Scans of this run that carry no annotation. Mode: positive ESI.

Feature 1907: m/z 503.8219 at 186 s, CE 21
98.9446,79
120.1447,100
138.8288,91
146.8319,84
176.1705,80
217.2350,86
247.9914,87
357.3237,84
362.0378,89

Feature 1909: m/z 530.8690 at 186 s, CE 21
88.1112,18
154.9093,22
155.1103,18
167.0195,21
201.7997,18
203.0858,100
210.1930,17
235.0463,21
439.3312,24

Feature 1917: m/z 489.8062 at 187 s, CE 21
57.1537,79
74.1292,90
185.3968,88
331.2195,100

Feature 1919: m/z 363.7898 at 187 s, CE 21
50.8802,82
54.6407,80
63.7297,79
74.5726,80
78.9753,91
80.1516,90
98.3990,79
111.6331,84
125.5216,89
167.6107,84
183.6170,85
217.3421,81
217.7043,100
300.1180,89
305.7265,85

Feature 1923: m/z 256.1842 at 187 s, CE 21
88.0756,6
194.0096,12
203.0858,11
256.1844,100

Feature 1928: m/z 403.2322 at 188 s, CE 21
52.9227,100
92.9881,95
161.9978,90
168.8292,95
170.1875,92
280.2216,93

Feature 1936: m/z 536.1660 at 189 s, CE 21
83.9168,20
142.9478,20
169.0915,20
203.0858,100
280.3216,23
292.1610,19
299.0619,54
415.0358,22
536.1652,65

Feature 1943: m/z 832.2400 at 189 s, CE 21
97.1248,5
108.0480,4
113.0919,5
149.0447,9
152.0554,5
159.1010,5
221.0854,13
221.9152,4
239.0948,9
280.9661,5
281.0513,10
285.0096,8
299.0616,24
355.0705,52
359.0280,10
370.2817,5
415.0362,11
427.3261,5
484.4193,5
499.0608,5
527.4783,5
832.2406,100

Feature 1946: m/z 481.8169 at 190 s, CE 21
84.9838,41
89.0016,49
93.1271,36
113.0419,42
196.0650,48
206.0833,39
240.2164,43
363.7903,100
422.8368,55

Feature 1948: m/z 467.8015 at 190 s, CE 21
81.1052,13
104.1071,25
121.1173,12
144.1606,15
181.9067,13
184.0730,81
190.0499,13
202.0775,100
203.0855,16
230.8214,12
285.0704,12
291.9904,11
317.2181,13
318.7922,36
355.3501,15
382.0804,14
408.7874,47

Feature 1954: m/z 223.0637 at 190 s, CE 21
51.0026,8
55.0135,6
67.9146,6
72.1024,7
118.9432,7
149.0235,23
184.8800,7
192.8416,6
203.0854,12
207.0329,14
223.0639,100

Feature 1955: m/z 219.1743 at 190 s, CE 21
106.8450,4
160.1192,4
219.1739,100

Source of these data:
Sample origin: Homo sapiens; human cytomegalovirus
Instrument: Thermo Orbitrap Exploris 240
Treatment: HCMV infection with phosphonoacetic acid
Time: 72 hours post infection
Material: cultured primary fibroblast cells
Method: positive mode, reversed phase C18
Strain: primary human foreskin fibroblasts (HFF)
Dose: 100 ug/mL
Study: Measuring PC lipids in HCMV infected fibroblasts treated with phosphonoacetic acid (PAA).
